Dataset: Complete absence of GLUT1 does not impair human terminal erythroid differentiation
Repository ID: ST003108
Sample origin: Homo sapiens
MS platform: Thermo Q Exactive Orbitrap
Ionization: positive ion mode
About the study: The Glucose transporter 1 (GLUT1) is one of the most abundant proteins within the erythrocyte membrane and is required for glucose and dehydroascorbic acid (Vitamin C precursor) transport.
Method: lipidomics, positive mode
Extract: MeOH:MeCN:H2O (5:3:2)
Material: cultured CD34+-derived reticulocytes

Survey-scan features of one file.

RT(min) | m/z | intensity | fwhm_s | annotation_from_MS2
2.48 | 876.642 | 3.1e5 | 6 |
2.48 | 388.342 | 2.5e5 | 5 |
2.48 | 830.596 | 1.9e5 | 9 |
2.50 | 816.574 | 2.5e6 | 8 |
2.50 | 312.326 | 1.1e6 | 5 |
2.50 | 702.212 | 6.1e5 | 5 |
2.50 | 950.634 | 5.8e5 | 5 |
2.50 | 991.660 | 5.7e5 | 5 |
2.50 | 796.546 | 5.0e5 | 9 |
2.50 | 742.537 | 4.5e5 | 9 |
2.50 | 754.537 | 2.0e5 | 8 |
2.50 | 717.553 | 1.9e5 | 5 |
2.52 | 774.563 | 7.0e6 | 8 |
2.52 | 832.614 | 2.9e5 | 8 |
2.54 | 772.548 | 6.5e6 | 8 |
2.54 | 714.506 | 2.6e5 | 5 |
2.54 | 794.530 | 2.5e5 | 9 |
2.56 | 650.475 | 5.6e6 | 4 | PC 26:0, C34H68NO8P [M+H]+
2.56 | 338.341 | 5.5e6 | 4 |
2.56 | 673.527 | 9.5e5 | 5 | SM 32:2;O2, C37H73N2O6P [M+H]+
2.56 | 758.568 | 6.5e5 | 8 | PC 34:2, C42H80NO8P [M+H]+
2.56 | 788.578 | 5.4e5 | 8 |
2.56 | 844.605 | 4.5e5 | 9 |
2.56 | 337.273 | 2.6e5 | 10 |
2.56 | 812.544 | 2.0e5 | 12 |
2.56 | 732.517 | 1.8e5 | 5 |
2.56 | 396.395 | 1.7e5 | 5 |
2.59 | 832.511 | 1.1e6 | 5 |
2.59 | 798.563 | 9.0e5 | 10 | C44H81NO9P+
2.59 | 777.582 | 7.4e5 | 9 |
2.59 | 786.563 | 3.4e5 | 9 |
2.59 | 1007.658 | 2.6e5 | 12 |
2.61 | 419.315 | 9.6e5 | 7 |
2.61 | 477.369 | 3.4e5 | 7 |
2.61 | 838.559 | 2.3e5 | 7 |
2.63 | 784.584 | 5.4e5 | 10 |
2.63 | 363.289 | 3.3e5 | 9 |
2.63 | 719.569 | 3.2e5 | 5 |
2.63 | 814.559 | 3.2e5 | 8 |
2.63 | 788.542 | 2.5e5 | 8 |
2.63 | 760.583 | 2.1e5 | 12 |
2.63 | 599.503 | 2.0e5 | 5 |
2.65 | 934.639 | 9.4e6 | 5 |
2.65 | 975.665 | 6.0e6 | 5 |
2.65 | 802.594 | 3.7e6 | 8 | C44H85NO9P+
2.65 | 834.527 | 1.0e6 | 5 |
2.65 | 369.351 | 6.7e5 | 7 | C27H45+
2.65 | 824.578 | 3.0e5 | 12 |
2.65 | 699.542 | 2.2e5 | 6 | SM 34:3;O2, C39H75N2O6P [M+H]+
2.67 | 687.543 | 3.8e5 | 6 | SM 33:2;O2, C38H75N2O6P [M+H]+
2.67 | 366.373 | 3.5e5 | 5 |
2.67 | 433.331 | 2.4e5 | 6 |
2.67 | 339.289 | 2.4e5 | 9 |
2.67 | 784.511 | 2.4e5 | 4 |
2.69 | 675.543 | 1.8e7 | 4 | SM 32:1;O2, C37H75N2O6P [M+H]+
2.69 | 800.579 | 2.6e6 | 8 |
2.69 | 678.557 | 3.0e5 | 8 |
2.69 | 625.518 | 2.6e5 | 8 |
2.69 | 860.646 | 2.4e5 | 8 |
2.69 | 860.543 | 2.1e5 | 4 |
2.69 | 713.498 | 2.1e5 | 4 | C37H75KN2O6P+
2.69 | 858.632 | 1.9e5 | 5 |
2.71 | 810.527 | 3.7e6 | 5 | PS 38:5, C44H76NO10P [M+H]+
2.71 | 842.580 | 5.6e5 | 5 |
2.71 | 832.509 | 2.7e5 | 6 | C44H76NNaO10P+
2.71 | 828.609 | 2.1e5 | 9 |
2.74 | 701.558 | 2.0e7 | 5 |
2.74 | 798.527 | 8.1e5 | 5 | C43H77NO10P+
2.74 | 836.542 | 7.3e5 | 8 | PS 40:6, C46H78NO10P [M+H]+
2.74 | 805.612 | 3.8e5 | 9 |
2.74 | 786.527 | 2.8e5 | 5 | PS 36:3, C42H76NO10P [M+H]+
2.74 | 771.623 | 1.9e5 | 8 |
2.76 | 429.372 | 3.9e6 | 5 | C29H49O2+
2.76 | 383.330 | 2.3e6 | 5 |
2.76 | 778.537 | 6.3e5 | 5 | PC 36:6, C44H76NO8P [M+H]+
2.76 | 704.522 | 1.7e5 | 8 |
2.78 | 689.558 | 6.9e6 | 5 |
2.78 | 730.537 | 1.8e6 | 6 | C40H77NO8P+
2.78 | 754.537 | 1.4e6 | 5 |
2.78 | 862.558 | 5.9e5 | 5 | PS 42:7, C48H80NO10P [M+H]+
2.78 | 447.346 | 5.3e5 | 8 |
2.78 | 728.577 | 2.2e5 | 5 |
2.80 | 812.542 | 1.8e7 | 5 |
2.80 | 834.524 | 1.2e6 | 5 |
2.80 | 627.534 | 9.3e5 | 5 |
2.80 | 505.400 | 4.7e5 | 6 |
2.80 | 1283.828 | 4.4e5 | 5 |
2.80 | 737.500 | 3.0e5 | 6 |
2.80 | 671.535 | 2.3e5 | 9 |
2.82 | 780.552 | 8.8e6 | 4 |
2.82 | 385.346 | 2.2e6 | 8 |
2.82 | 830.568 | 1.6e6 | 4 |
2.82 | 715.574 | 6.6e5 | 5 | SM 35:2;O2, C40H79N2O6P [M+H]+
2.82 | 838.557 | 6.5e5 | 5 |
2.82 | 718.537 | 2.7e5 | 6 |
2.82 | 589.460 | 2.3e5 | 4 |
2.84 | 703.573 | 4.0e7 | 4 |
2.84 | 756.552 | 5.7e6 | 5 |
2.84 | 462.146 | 2.7e6 | 4 |
2.84 | 768.552 | 2.5e6 | 5 |
2.84 | 744.552 | 2.1e6 | 5 | C41H79NO8P+
2.84 | 445.119 | 1.9e6 | 4 |
2.84 | 725.555 | 1.9e6 | 4 |
2.84 | 838.605 | 1.7e6 | 4 |
2.84 | 814.604 | 1.0e6 | 5 |
2.84 | 826.602 | 5.1e5 | 5 |
2.84 | 864.574 | 3.6e5 | 5 |
2.84 | 714.542 | 3.4e5 | 4 |
2.84 | 802.535 | 3.1e5 | 6 | C44H78NNaO8P+
2.84 | 812.611 | 2.6e5 | 4 |
2.84 | 429.088 | 1.8e5 | 4 |
2.87 | 991.826 | 1.2e7 | 4 |
2.87 | 738.506 | 1.7e6 | 5 |
2.87 | 788.520 | 1.7e6 | 6 |
2.87 | 629.547 | 2.2e5 | 6 |
2.87 | 856.582 | 2.0e5 | 6 |
2.89 | 806.567 | 1.3e7 | 6 |
2.89 | 732.552 | 1.0e7 | 6 |
2.89 | 729.589 | 5.5e6 | 5 | SM 36:2;O2, C41H81N2O6P [M+H]+
2.89 | 832.583 | 4.9e6 | 5 |
2.89 | 864.620 | 3.6e6 | 5 |
2.89 | 790.604 | 2.4e6 | 4 |
2.89 | 764.521 | 2.3e6 | 5 | C43H75NO8P+
2.89 | 770.567 | 1.9e6 | 6 |
2.89 | 890.636 | 1.3e6 | 5 |
2.89 | 794.567 | 1.3e6 | 5 | C45H81NO8P+
2.89 | 1251.837 | 9.6e5 | 5 |
2.89 | 740.557 | 9.2e5 | 5 | C40H80NNaO7P+
2.89 | 828.549 | 7.1e5 | 5 |
2.89 | 714.506 | 5.6e5 | 5 | C39H73NO8P+
2.89 | 752.556 | 5.5e5 | 5 |
2.89 | 1249.822 | 5.0e5 | 6 |
2.89 | 764.557 | 4.7e5 | 5 |
2.89 | 1267.832 | 3.4e5 | 11 |
2.89 | 519.343 | 3.4e5 | 17 |
2.89 | 854.566 | 2.4e5 | 9 | PC 42:10, C50H80NO8P [M+H]+
2.89 | 829.622 | 2.3e5 | 5 |
2.91 | 782.567 | 1.9e8 | 4 |
2.91 | 840.620 | 2.8e7 | 4 |
2.91 | 804.549 | 6.3e6 | 4 |
2.91 | 1210.810 | 2.0e6 | 5 |
2.91 | 820.523 | 2.0e6 | 4 | C42H81KNNaO8P+
2.91 | 184.073 | 1.3e6 | 14 |
2.91 | 717.589 | 9.5e5 | 5 |
2.91 | 728.557 | 7.1e5 | 5 |
2.91 | 720.552 | 6.0e5 | 8 |
2.91 | 1226.805 | 2.6e5 | 5 |
2.91 | 752.521 | 2.4e5 | 6 |
2.93 | 758.568 | 1.1e8 | 5 |
2.93 | 816.620 | 1.4e7 | 5 |
2.93 | 790.536 | 2.2e6 | 6 |
2.93 | 754.572 | 1.2e6 | 5 |
2.93 | 722.511 | 5.2e5 | 4 |
2.93 | 858.598 | 5.0e5 | 6 |
2.93 | 690.505 | 4.5e5 | 4 |
2.93 | 762.601 | 2.6e5 | 4 |
2.93 | 846.537 | 2.0e5 | 5 |
2.95 | 784.581 | 7.5e7 | 6 |
2.95 | 808.583 | 2.3e7 | 6 |
2.95 | 740.521 | 1.4e7 | 5 |
2.95 | 746.568 | 5.2e6 | 5 |
2.95 | 866.635 | 2.8e6 | 6 |
2.95 | 716.521 | 2.4e6 | 4 | C39H75NO8P+
2.95 | 834.598 | 2.3e6 | 6 | PC 40:6, C48H84NO8P [M+H]+
2.95 | 780.588 | 6.5e5 | 9 |
2.95 | 716.557 | 4.3e5 | 5 |
2.95 | 763.506 | 3.2e5 | 5 |
2.95 | 892.649 | 3.2e5 | 9 |
2.95 | 599.502 | 3.1e5 | 5 |
2.95 | 1208.795 | 2.9e5 | 6 |
2.95 | 820.580 | 2.1e5 | 5 |
2.97 | 766.536 | 1.0e7 | 5 |
2.97 | 796.583 | 7.7e6 | 5 |
2.97 | 766.572 | 4.3e6 | 5 |
2.97 | 772.583 | 4.3e6 | 5 | C43H83NO8P+
2.97 | 854.634 | 8.6e5 | 4 |
2.97 | 756.588 | 7.2e5 | 8 |
2.97 | 748.526 | 7.0e5 | 5 |
2.97 | 788.518 | 5.8e5 | 5 |
2.97 | 824.626 | 5.0e5 | 5 |
2.97 | 818.566 | 2.8e5 | 6 |
2.97 | 816.552 | 2.2e5 | 6 |
2.97 | 831.639 | 2.1e5 | 8 |
2.99 | 768.588 | 2.7e7 | 5 |
2.99 | 369.351 | 5.2e6 | 5 |
2.99 | 792.588 | 4.8e6 | 6 | PC O-38:6, C46H82NO7P [M+H]+
2.99 | 734.568 | 3.7e6 | 5 |
2.99 | 826.641 | 3.0e6 | 5 |
2.99 | 731.605 | 2.2e6 | 5 |
2.99 | 742.573 | 2.2e6 | 6 |
2.99 | 792.551 | 1.8e6 | 6 |
2.99 | 718.573 | 1.6e6 | 5 | PC O-32:1, C40H80NO7P [M+H]+
2.99 | 790.570 | 9.4e5 | 5 |
2.99 | 850.641 | 6.2e5 | 8 |
2.99 | 860.613 | 6.0e5 | 5 |
2.99 | 819.606 | 5.9e5 | 5 |
2.99 | 730.572 | 5.2e5 | 6 |
2.99 | 822.596 | 2.8e5 | 5 |
2.99 | 856.647 | 1.9e5 | 9 |
3.01 | 760.583 | 1.1e8 | 5 | PC 34:1, C42H82NO8P [M+H]+
3.01 | 794.603 | 3.0e7 | 5 |
3.01 | 818.636 | 1.1e7 | 6 |
3.01 | 744.588 | 6.0e6 | 5 |
3.01 | 724.526 | 3.7e6 | 4 |
3.01 | 852.656 | 3.1e6 | 5 |
3.01 | 798.540 | 1.0e6 | 4 |
3.01 | 816.585 | 8.9e5 | 5 |
3.01 | 754.536 | 5.5e5 | 5 |
3.01 | 1193.804 | 4.2e5 | 5 |
3.01 | 800.548 | 1.8e5 | 4 |
3.03 | 810.598 | 6.0e7 | 5 | PC 38:4, C46H84NO8P [M+H]+
3.03 | 786.598 | 3.3e7 | 5 |
3.03 | 1194.815 | 3.1e7 | 4 |
3.03 | 770.602 | 1.3e7 | 5 |
3.03 | 868.651 | 6.3e6 | 5 |
3.03 | 750.541 | 5.8e6 | 5 |
3.03 | 1235.842 | 5.7e6 | 4 |
3.03 | 844.651 | 3.1e6 | 4 |
3.03 | 832.581 | 2.2e6 | 5 |
3.03 | 836.614 | 1.7e6 | 5 |
3.03 | 718.537 | 1.2e6 | 4 |
3.03 | 732.586 | 1.2e6 | 4 | PC O-33:1, C41H82NO7P [M+H]+
3.03 | 757.620 | 1.1e6 | 5 | SM 38:2;O2, C43H85N2O6P [M+H]+
3.03 | 848.555 | 5.5e5 | 5 |
3.03 | 783.637 | 3.7e5 | 4 |
3.03 | 700.526 | 3.5e5 | 4 |
3.03 | 894.666 | 1.8e5 | 4 |
3.05 | 768.552 | 9.1e6 | 5 |
3.05 | 774.599 | 3.8e6 | 5 |
3.05 | 782.604 | 2.1e6 | 6 | C45H85NO7P+
3.05 | 820.617 | 1.2e6 | 9 | PC O-40:6, C48H86NO7P [M+H]+
3.05 | 758.604 | 7.4e5 | 4 |
3.05 | 429.372 | 3.6e5 | 8 |
3.05 | 862.630 | 3.1e5 | 5 | PC 42:6, C50H88NO8P [M+H]+
3.05 | 772.524 | 3.0e5 | 5 |
3.05 | 627.533 | 2.1e5 | 5 |
3.07 | 744.552 | 1.2e6 | 5 |
3.07 | 790.535 | 7.1e5 | 4 |
3.07 | 809.652 | 5.7e5 | 5 |
3.07 | 738.542 | 4.5e5 | 5 |
3.07 | 808.620 | 2.2e5 | 5 |
3.10 | 796.619 | 1.7e7 | 6 |
3.10 | 746.604 | 1.1e7 | 5 |
3.10 | 610.183 | 3.3e6 | 4 |
3.10 | 818.602 | 9.9e5 | 6 |
3.10 | 854.670 | 7.5e5 | 9 |
3.10 | 776.556 | 6.9e5 | 9 | C45H79NO7P+
3.10 | 367.336 | 4.1e5 | 9 |
3.10 | 383.330 | 3.9e5 | 5 |
3.12 | 752.558 | 1.0e7 | 5 |
3.12 | 788.615 | 9.0e6 | 5 | PC 36:1, C44H86NO8P [M+H]+
3.12 | 772.620 | 6.7e6 | 5 |
3.12 | 822.635 | 1.3e6 | 6 |
3.12 | 774.540 | 9.6e5 | 4 |
3.12 | 838.628 | 6.9e5 | 9 |
3.12 | 728.557 | 4.7e5 | 8 |
3.12 | 846.668 | 4.2e5 | 4 |
3.12 | 702.541 | 4.1e5 | 6 |
3.12 | 550.628 | 3.5e5 | 5 |
3.12 | 830.673 | 2.7e5 | 4 |
3.12 | 263.170 | 2.0e5 | 42 |
3.14 | 816.647 | 1.1e6 | 8 | PC 38:1, C46H90NO8P [M+H]+
3.14 | 778.573 | 7.2e5 | 6 |
3.14 | 785.652 | 5.6e5 | 5 | SM 40:2;O2, C45H89N2O6P [M+H]+
3.14 | 760.620 | 3.2e5 | 5 |
3.16 | 663.453 | 1.3e7 | 5 | C42H64O4P+
3.16 | 721.506 | 1.2e7 | 5 |
3.16 | 811.668 | 9.7e5 | 8 | SM 42:3;O2, C47H91N2O6P [M+H]+
3.16 | 724.517 | 3.0e5 | 5 |
3.18 | 824.651 | 5.5e5 | 5 | PC O-40:4, C48H90NO7P [M+H]+
3.18 | 780.590 | 4.5e5 | 9 |
3.18 | 775.638 | 4.2e5 | 6 |
3.18 | 199.999 | 3.8e5 | 52 |
3.18 | 203.113 | 3.5e5 | 42 |
3.18 | 219.090 | 2.1e5 | 46 |
3.20 | 782.605 | 3.3e5 | 9 |
3.23 | 813.682 | 2.6e5 | 8 |
3.44 | 699.595 | 2.1e5 | 4 |
3.49 | 399.178 | 5.5e5 | 82 |
3.55 | 381.167 | 2.6e5 | 77 |
3.57 | 441.225 | 2.4e5 | 94 |
3.66 | 796.738 | 3.8e5 | 4 | TG 46:0, C49H94O6 [M+NH4]+
3.71 | 824.769 | 3.5e5 | 4 |
3.77 | 149.023 | 7.9e5 | 113 | C8H5O3+
3.79 | 155.154 | 7.1e5 | 89 |
3.79 | 478.389 | 2.6e5 | 104 |
3.92 | 183.186 | 1.3e6 | 87 |
3.92 | 284.295 | 6.5e5 | 82 |
3.92 | 359.205 | 6.1e5 | 91 |
3.95 | 376.212 | 3.5e6 | 83 | Bisphenol A (2,3-dihydroxypropyl) glycidyl ether, C21H26O5 [M+NH4]+
3.95 | 197.201 | 1.5e6 | 91 | C12H25N2+
3.95 | 436.269 | 1.5e6 | 85 | C24H38NO6+
3.95 | 484.269 | 1.2e6 | 83 | C28H38NO6+
3.95 | 256.263 | 1.1e6 | 82 | C16H34NO+
3.95 | 478.316 | 9.2e5 | 86 |
3.95 | 169.170 | 7.6e5 | 86 |
3.95 | 191.107 | 7.3e5 | 86 |
3.95 | 251.164 | 3.7e5 | 86 | C15H23O3+
3.95 | 210.120 | 3.2e5 | 85 |
3.95 | 526.316 | 3.1e5 | 84 | C31H44NO6+
3.95 | 436.233 | 2.6e5 | 81 | C23H34NO7+
3.97 | 141.139 | 3.7e5 | 86 |
3.97 | 467.262 | 1.8e5 | 85 |
4.01 | 130.159 | 5.6e5 | 95 | C8H20N+
4.08 | 377.215 | 8.1e5 | 83 |
4.08 | 419.243 | 4.2e5 | 82 |
4.21 | 394.222 | 3.9e6 | 86 | C21H28O6 [M+NH4]+
4.21 | 209.117 | 2.4e6 | 85 | C12H17O3+
4.21 | 239.106 | 2.1e5 | 20 |
4.23 | 135.080 | 3.8e5 | 83 | C9H11O+
4.23 | 257.267 | 1.9e5 | 81 |
4.27 | 418.258 | 9.7e5 | 89 | C24H36NO5+
4.27 | 377.196 | 3.8e5 | 85 |
4.29 | 466.259 | 5.6e5 | 86 | C28H36NO5+
4.62 | 358.201 | 2.6e6 | 91 | Bisphenol A diglycidyl ether, C21H24O4 [M+NH4]+
4.62 | 418.222 | 3.0e5 | 86 | C23H32NO6+
4.62 | 479.320 | 3.0e5 | 86 |
4.62 | 290.081 | 2.9e5 | 61 |
4.64 | 247.051 | 4.8e5 | 69 |
4.77 | 132.138 | 4.2e6 | 111 | C7H18NO+
4.77 | 146.154 | 4.9e5 | 115 | C8H20NO+
4.77 | 263.269 | 4.0e5 | 16 |
4.79 | 249.254 | 1.1e6 | 8 |
4.79 | 235.238 | 1.0e6 | 8 |
4.79 | 199.999 | 8.2e5 | 8 |
4.79 | 200.059 | 6.9e5 | 5 |
4.79 | 203.113 | 6.3e5 | 5 |
4.79 | 219.030 | 5.9e5 | 8 |
4.79 | 219.090 | 5.7e5 | 5 |
4.79 | 181.014 | 4.8e5 | 6 |
4.79 | 184.082 | 4.5e5 | 6 |
4.79 | 140.986 | 3.8e5 | 6 |
4.79 | 204.995 | 2.6e5 | 5 |
4.79 | 263.170 | 2.4e5 | 6 |
4.79 | 183.010 | 2.3e5 | 6 |
4.79 | 224.026 | 2.3e5 | 5 |
4.79 | 260.117 | 2.2e5 | 5 |
4.79 | 244.139 | 2.1e5 | 8 |
4.79 | 160.017 | 1.9e5 | 8 |
4.79 | 181.028 | 1.8e5 | 6 |
4.81 | 199.001 | 2.3e6 | 6 |
4.81 | 256.274 | 1.6e6 | 6 | C15H34N3+
4.81 | 139.988 | 1.3e6 | 6 |
4.81 | 218.032 | 9.1e5 | 6 |
4.81 | 159.019 | 8.2e5 | 6 |
4.81 | 184.181 | 5.0e5 | 6 | C10H22N3+
4.81 | 261.181 | 4.5e5 | 6 |
4.81 | 178.050 | 3.9e5 | 6 |
4.81 | 161.014 | 3.7e5 | 6 |
4.81 | 220.028 | 3.4e5 | 6 |
4.81 | 238.061 | 3.1e5 | 5 |
4.81 | 158.011 | 2.9e5 | 6 |
4.81 | 155.995 | 2.6e5 | 6 |
4.81 | 140.996 | 2.4e5 | 5 |
4.81 | 197.022 | 2.4e5 | 6 |
4.81 | 157.975 | 2.3e5 | 6 |
4.81 | 175.001 | 1.8e5 | 5 |
4.83 | 198.209 | 4.5e6 | 5 |
4.83 | 395.411 | 4.1e6 | 5 | HALS: 61260-55-7, C24H50N4 [M+H]+
4.83 | 146.165 | 4.0e6 | 5 | spermidine, C7H19N3 [M+H]+
4.83 | 227.223 | 1.2e6 | 5 | C12H27N4+
4.83 | 245.233 | 8.7e5 | 5 | N1-acetylspermine, C12H28N4O [M+H]+
4.83 | 158.165 | 7.4e5 | 5 | C8H20N3+
4.83 | 282.290 | 5.3e5 | 6 | C17H36N3+
4.83 | 215.223 | 3.2e5 | 5 | C11H27N4+
4.83 | 279.254 | 3.2e5 | 5 |
4.83 | 129.139 | 3.1e5 | 5 | C7H17N2+
4.83 | 233.149 | 2.6e5 | 6 |
4.83 | 431.387 | 1.9e5 | 5 |
4.86 | 277.176 | 2.9e6 | 5 | C12H25N2O5+
4.86 | 140.105 | 2.9e5 | 9 |
